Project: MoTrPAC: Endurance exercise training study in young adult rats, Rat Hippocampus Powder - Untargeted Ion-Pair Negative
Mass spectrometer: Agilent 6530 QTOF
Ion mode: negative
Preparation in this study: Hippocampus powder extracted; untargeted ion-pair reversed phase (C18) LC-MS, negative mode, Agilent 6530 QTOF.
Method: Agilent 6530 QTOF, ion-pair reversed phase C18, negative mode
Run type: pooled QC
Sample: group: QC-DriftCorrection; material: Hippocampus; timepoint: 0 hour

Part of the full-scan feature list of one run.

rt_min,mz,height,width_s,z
5.97,586.855,7.7e3,4,-
6.05,744.760,4.5e3,9,-
6.09,955.972,1.2e4,22,1
6.09,136.892,4.4e3,20,-
6.10,134.895,1.3e4,17,-
6.20,957.970,4.4e3,24,-
6.25,519.053,1.8e4,11,1
6.25,801.064,7.0e3,12,1
6.35,639.011,4.7e3,14,-
6.44,1010.027,8.9e3,16,-
6.70,431.037,5.1e3,6,-
6.72,343.021,3.4e4,7,1
6.72,537.016,2.7e4,7,1
6.72,171.007,1.3e4,9,-
6.72,903.025,1.1e4,6,1
6.72,515.034,6.2e3,7,-
6.72,625.032,4.7e3,8,1
6.72,1091.004,4.7e3,5,1
6.74,709.029,1.3e4,7,1
6.74,731.012,9.0e3,7,1
6.74,365.003,7.3e3,8,-
6.74,1097.020,5.4e3,6,1
6.74,828.988,5.2e3,7,1
6.74,925.006,4.4e3,8,-
6.75,558.999,5.6e3,8,-
6.80,270.932,4.6e3,6,-
6.82,672.085,1.8e4,5,1
6.82,866.080,5.1e3,4,-
6.82,1023.132,4.4e3,3,1
6.82,995.136,4.3e3,4,1
6.84,478.090,9.7e4,7,1
6.84,500.072,2.8e4,8,1
6.84,829.138,1.4e4,6,1
6.84,1001.151,1.1e4,4,1
6.84,823.123,1.0e4,7,1
6.84,566.106,6.8e3,7,1
6.84,1152.193,5.9e3,7,1
6.84,979.167,5.7e3,7,-
6.84,927.115,5.7e3,6,1
6.84,598.049,4.8e3,8,-
6.84,1158.201,4.3e3,5,1
6.85,807.156,4.3e4,7,1
6.85,964.207,2.1e4,8,1
6.85,651.110,1.6e4,9,1
6.85,733.119,1.1e4,11,1
6.85,980.172,1.1e4,9,1
6.85,657.124,1.1e4,10,1
6.85,1136.220,9.2e3,7,1
6.85,1062.185,4.7e3,8,1
6.85,755.102,4.3e3,13,-
6.87,306.077,4.6e5,7,1
6.87,613.161,2.2e5,7,1
6.87,635.143,1.8e5,8,1
6.87,958.191,1.6e4,7,1
6.87,669.081,8.9e3,8,1
6.87,976.163,7.7e3,8,1
6.87,1159.792,4.5e3,4,2
6.89,272.089,8.5e3,9,1
6.89,942.226,7.9e3,6,1
6.89,473.102,7.6e3,6,1
6.90,476.076,5.2e3,12,1
6.92,1076.200,5.8e3,8,1
6.94,328.059,1.2e4,14,1
6.94,418.069,1.1e4,9,1
6.94,769.117,1.0e4,10,1
6.94,763.100,9.1e3,7,1
6.94,607.133,8.8e3,11,1
6.94,881.109,6.3e3,8,1
6.95,440.051,1.5e4,10,1
7.00,536.096,1.1e4,7,1
7.00,574.026,4.4e3,10,1
7.15,796.075,1.2e4,8,1
7.15,969.183,5.3e3,8,-
7.15,906.135,4.8e3,6,1
7.17,774.094,5.9e4,7,1
7.17,892.120,1.1e4,7,1
7.17,834.114,7.6e3,9,1
7.17,963.156,4.8e3,7,1
7.19,662.101,2.9e5,8,1
7.19,540.053,1.8e5,9,1
7.19,760.077,3.6e4,10,1
7.20,993.656,4.3e4,7,2
7.20,762.027,6.9e3,10,1
7.20,562.035,6.0e3,11,1
7.20,932.632,4.9e3,6,2
7.22,684.083,1.9e4,12,1
7.22,1004.646,9.9e3,8,2
7.24,744.104,2.2e4,11,1
7.24,644.039,6.3e3,10,1
7.24,782.059,6.0e3,12,1
7.27,725.096,7.7e3,12,1
7.29,985.153,3.1e4,7,1
7.29,747.080,4.6e3,8,1
7.30,922.131,1.5e4,7,1
7.30,1007.135,1.3e4,7,1
7.32,582.075,4.3e3,7,1
7.34,944.113,6.3e3,8,1
7.40,146.966,8.2e3,12,-
7.73,519.052,6.0e3,8,1
7.77,259.023,4.3e3,7,-
7.85,493.027,2.0e4,6,1
7.85,583.058,1.4e4,8,1
7.85,515.009,5.9e3,8,1
7.87,971.100,1.1e4,6,1
7.87,839.043,6.4e3,7,1
7.87,951.058,4.5e3,7,1
7.87,861.027,4.4e3,7,-
7.88,647.065,1.1e5,6,1
7.88,669.047,1.7e4,6,1
7.88,323.030,1.3e4,7,1
7.88,993.083,1.2e4,6,1
7.88,1015.065,6.7e3,6,1
7.92,982.992,8.5e3,12,1
8.00,1102.032,5.9e3,4,-
8.05,748.092,6.5e3,6,1
8.07,832.068,6.3e3,8,1
8.08,1132.130,1.2e4,6,1
8.13,146.966,9.0e3,21,-
8.47,1169.121,5.1e3,4,-
8.47,709.117,4.7e3,16,-
8.50,1073.155,5.3e3,11,-
8.52,445.981,1.4e4,9,1
8.52,1055.200,7.6e3,8,-
8.53,693.120,1.5e6,9,1
8.53,1040.183,6.8e5,9,1
8.53,708.138,9.6e3,8,-
8.53,59.959,6.4e3,6,-
8.53,587.148,4.6e3,7,1
8.55,346.056,1.2e5,10,1
8.55,565.167,2.5e4,7,1
8.55,409.052,6.0e3,10,1
8.55,791.089,5.4e3,11,-
8.57,1062.164,1.4e5,10,1
8.57,715.101,7.5e4,13,1
8.57,428.059,1.4e4,13,1
8.57,1073.657,4.8e3,10,-
8.58,1078.135,1.1e4,12,1
8.58,431.034,1.1e4,16,-
8.58,1062.666,8.0e3,10,-
8.60,1084.145,3.6e4,13,1
8.62,737.083,6.5e3,14,-
8.63,800.078,9.3e3,9,1
8.63,1169.123,4.9e3,8,1
8.68,146.966,8.2e3,22,-
8.73,980.017,3.0e5,4,1
8.73,982.992,2.6e5,4,1
8.73,955.972,1.3e4,3,1
8.73,1051.945,1.2e4,4,1
8.97,601.307,4.3e3,5,1
8.98,980.189,8.6e3,4,1
8.98,940.197,6.9e3,5,1
8.98,506.157,4.4e3,6,1
9.00,633.127,6.6e4,11,1
9.00,958.207,1.3e4,11,1
9.00,655.109,1.2e4,13,1
9.00,649.097,6.9e3,12,1
9.05,611.146,8.8e5,9,1
9.05,711.070,6.4e3,11,1
9.10,554.123,5.1e3,7,1
9.16,1038.020,4.5e3,7,1
9.18,146.966,4.8e3,12,-
9.20,822.181,1.4e4,6,1
9.20,844.161,7.5e3,7,1
9.21,1055.194,6.4e3,6,1
9.21,1033.216,5.0e3,6,1
9.23,632.100,8.0e3,5,-
9.23,843.136,5.7e3,5,-
9.23,536.069,5.7e3,7,1
9.25,865.117,5.8e3,5,-
9.25,654.082,5.2e3,5,-
9.26,1057.194,5.1e3,5,1
9.26,1079.175,4.3e3,5,1
9.28,846.157,8.8e3,5,1
9.28,824.177,5.2e3,6,1
9.30,613.140,9.5e4,5,1
9.30,837.087,8.5e3,4,1
9.30,815.104,7.6e3,5,1
9.30,698.118,7.2e3,5,1
9.30,635.122,5.8e3,5,1
9.31,604.070,7.1e4,5,1
9.31,798.065,6.9e3,4,1
9.31,626.052,6.3e3,5,1
9.31,689.047,4.3e3,4,1
9.33,587.030,1.4e4,9,1
9.33,1192.106,1.3e4,5,1
9.33,1179.195,5.3e3,5,1
9.33,599.194,5.2e3,5,1
9.35,565.048,1.8e5,8,1
9.35,1170.124,1.6e4,6,1
9.35,1153.083,1.1e4,6,1
9.35,1175.066,4.5e3,7,1
9.36,1172.128,4.9e4,5,1
9.36,1131.102,2.6e4,5,1
9.36,1194.110,1.7e4,6,1
9.38,784.059,7.2e3,8,-
9.38,706.000,5.1e3,4,-
9.38,801.100,4.5e3,6,1
9.40,606.075,4.2e5,7,1
9.40,762.078,1.3e4,7,1
9.41,803.104,2.8e4,7,1
9.41,628.056,2.0e4,9,1
9.43,825.086,1.5e4,8,1
9.45,1022.114,4.4e3,10,-
9.48,1095.043,5.0e3,13,1
9.51,562.084,7.3e3,12,-
9.53,371.071,4.8e4,10,1
9.53,568.101,3.6e4,7,1
9.53,588.075,1.8e4,9,1
9.53,787.112,1.7e4,5,1
9.53,765.130,1.3e4,6,1
9.53,590.083,1.3e4,7,1
9.53,1006.123,8.3e3,5,1
9.53,785.104,7.7e3,7,1
9.53,393.053,7.6e3,7,1
9.53,809.093,6.6e3,6,1
9.53,584.069,5.7e3,8,1
9.53,984.142,5.0e3,5,1
9.53,781.096,4.9e3,6,1
9.55,174.041,2.4e4,10,1
9.61,755.095,5.6e3,5,1
9.63,1139.117,1.1e4,6,1
9.63,643.042,6.5e3,7,1
9.65,558.065,1.2e5,7,1
9.65,1117.134,1.3e4,6,1
9.65,1161.100,6.2e3,5,1
9.65,788.068,5.6e3,6,1
9.65,733.386,4.7e3,6,1
9.66,665.068,1.0e4,9,1
9.66,580.046,8.8e3,7,1
9.68,1001.089,1.3e4,6,1
9.68,1023.070,8.3e3,6,1
9.68,1045.051,4.5e3,6,1
9.70,885.042,5.6e3,5,1
9.70,907.022,4.4e3,6,1
9.71,442.017,8.4e3,8,1
9.71,694.128,6.4e3,13,-
9.71,846.020,4.6e3,6,1
9.73,402.995,4.3e3,6,-
9.80,742.068,3.8e4,7,1
9.80,840.035,2.4e4,5,1
9.80,96.961,5.4e3,9,-
9.80,862.015,4.8e3,6,1
9.80,620.020,4.6e3,7,1
9.80,959.983,4.5e3,5,1
9.83,762.084,1.5e4,5,1
9.83,784.067,1.5e4,4,1
9.83,882.033,6.2e3,4,-
9.85,664.118,2.8e5,6,1
9.85,686.099,1.0e4,6,1
9.85,1124.061,7.6e3,4,1
9.85,194.928,7.3e3,9,-
9.85,1082.064,6.8e3,5,1
9.86,1004.113,3.1e4,5,1
9.86,1026.095,1.1e4,5,1
9.88,523.990,5.9e3,6,1
9.90,678.985,4.8e4,6,1
9.90,338.989,4.5e4,7,1
9.90,1091.146,1.9e4,6,1
9.90,1040.963,1.6e4,6,1
9.90,700.967,1.3e4,7,1
9.90,1018.981,4.9e3,6,1
9.90,1062.945,4.3e3,7,1
9.91,766.019,1.9e5,6,1
9.91,1193.047,2.6e4,7,1
9.91,1127.996,2.6e4,6,1
9.91,1106.013,2.3e4,6,1
9.91,1149.980,6.4e3,7,1
9.91,772.039,5.9e3,6,1
9.91,999.108,4.3e3,6,1
9.93,426.023,8.9e4,8,1
9.93,853.052,8.2e4,7,1
9.93,572.080,2.4e4,7,1
9.93,788.000,2.4e4,8,1
9.93,708.996,4.3e3,6,-
9.95,796.029,8.5e3,7,1
9.95,448.004,5.1e3,9,-
9.96,875.034,1.3e4,10,1
9.96,660.975,5.5e3,6,-
9.96,511.000,5.1e3,15,1
9.96,809.982,4.6e3,10,-
9.98,748.008,1.1e4,6,1
9.98,780.034,5.6e3,6,1
10.01,640.031,7.2e3,6,1
10.03,191.020,8.5e3,7,1
10.13,1062.555,6.7e3,10,1
10.13,868.441,5.0e3,7,1
10.20,678.985,4.5e3,7,1
10.23,740.187,5.0e3,8,1
10.26,1106.581,7.9e3,12,1
10.28,146.966,7.0e3,16,-
10.30,61.989,4.9e3,19,-
10.30,422.088,4.3e3,8,1
10.31,1147.632,4.5e3,10,1
10.33,1150.608,1.0e4,7,1
10.35,1194.634,4.6e3,13,1
10.38,695.101,4.7e3,7,1
10.40,651.138,4.8e4,6,1
10.40,999.192,1.6e4,5,1
10.40,673.120,1.2e4,7,1
10.40,325.066,1.1e4,6,1
10.40,615.141,7.6e3,5,1
10.40,1021.174,6.1e3,7,1
10.40,593.158,4.4e3,4,1
10.41,629.157,2.2e5,6,1
10.41,303.084,1.9e5,6,1
10.41,607.175,1.8e5,6,1
10.41,955.229,7.5e4,5,1
10.41,977.211,4.4e4,6,1
10.41,285.073,3.0e4,6,1
10.41,971.198,6.6e3,6,1
10.41,645.125,5.6e3,6,1
10.41,993.180,5.1e3,6,1
10.48,788.140,1.3e4,5,1
10.48,766.157,5.7e3,5,1
10.50,687.107,6.3e3,8,1
10.50,810.122,4.8e3,5,1
10.51,462.067,1.7e4,7,1
10.51,925.141,6.9e3,6,1
10.53,484.049,1.3e4,7,1
10.53,345.135,6.7e3,8,1
10.53,947.123,6.6e3,6,1
10.53,969.106,4.3e3,6,1
10.55,691.276,6.6e4,5,1
10.55,408.130,1.5e4,6,1
10.55,713.258,7.3e3,6,1
10.55,852.172,6.6e3,5,1
10.55,445.060,5.3e3,7,1
10.55,427.138,4.6e3,8,1
10.56,430.112,5.3e3,7,1
10.63,579.028,1.9e4,7,1
10.63,601.009,4.7e3,7,1
10.64,686.142,1.0e4,8,1
10.64,146.966,9.4e3,14,-
10.71,784.150,2.7e4,7,1
10.71,991.209,8.9e3,8,1
10.71,806.132,8.8e3,7,1
10.73,1013.191,4.5e3,7,1
10.81,663.114,1.4e4,5,1
10.81,320.063,1.0e4,7,1
10.81,685.095,6.9e3,5,1
10.84,849.039,8.1e3,8,1
10.86,871.020,5.1e3,8,1
10.88,505.989,1.8e4,9,1
10.88,527.971,6.7e3,9,1
10.94,652.046,4.6e3,6,1
11.21,130.945,5.5e3,38,-
11.26,1124.087,5.9e3,10,1
11.26,1159.102,5.8e3,8,1
11.28,1071.176,7.3e4,7,1
11.28,1093.158,3.1e4,7,1
11.28,1115.139,1.4e4,7,1
11.28,1137.121,8.9e3,7,1
11.29,326.193,1.3e4,50,-
11.31,124.984,8.0e3,46,-
11.36,766.106,1.6e5,6,1
11.36,788.088,4.4e4,7,1
11.36,810.070,1.3e4,7,1
11.36,873.065,1.2e4,7,1
11.36,895.047,1.2e4,7,1
11.38,1065.002,6.4e3,6,1
11.38,1149.980,5.4e3,6,1
11.44,146.966,7.1e3,37,-
11.48,808.118,6.8e3,7,1
11.66,212.980,4.3e3,7,-
11.91,402.298,6.7e3,9,1
11.91,399.323,6.0e3,9,1
12.74,982.991,3.2e5,3,1
12.74,980.017,3.1e5,4,1
12.74,955.971,1.8e4,4,-
13.46,558.328,6.0e3,7,1
13.47,473.218,2.3e4,6,1
13.47,59.015,6.3e3,7,-
13.72,537.343,5.5e3,7,1
13.77,542.334,3.1e5,6,1
13.77,539.359,2.6e5,6,1
13.77,61.989,1.2e5,9,-
13.77,1019.703,1.5e4,6,1
13.77,146.966,1.1e4,55,-
13.77,621.361,5.6e3,6,1
13.77,141.017,5.3e3,6,-
13.77,515.315,4.7e3,7,1
13.77,838.543,4.7e3,8,1
13.92,59.014,6.4e3,27,-
14.09,124.985,7.7e3,39,-
14.19,365.230,4.9e3,6,-
14.22,654.420,5.6e3,6,-
14.22,471.263,4.3e3,20,-
14.30,470.248,1.2e4,18,1
14.30,326.184,7.2e3,18,-
14.35,265.141,2.1e5,7,1
14.35,529.338,1.0e5,7,1
14.35,531.290,2.8e4,6,-
14.35,732.493,2.5e4,6,1
14.35,716.498,2.4e4,6,-
14.35,979.989,1.5e4,18,1
14.35,553.271,1.4e4,5,1
14.35,435.091,1.1e4,7,-
14.35,660.438,1.1e4,5,-
14.35,808.195,8.0e3,6,-
14.35,605.041,7.2e3,6,1
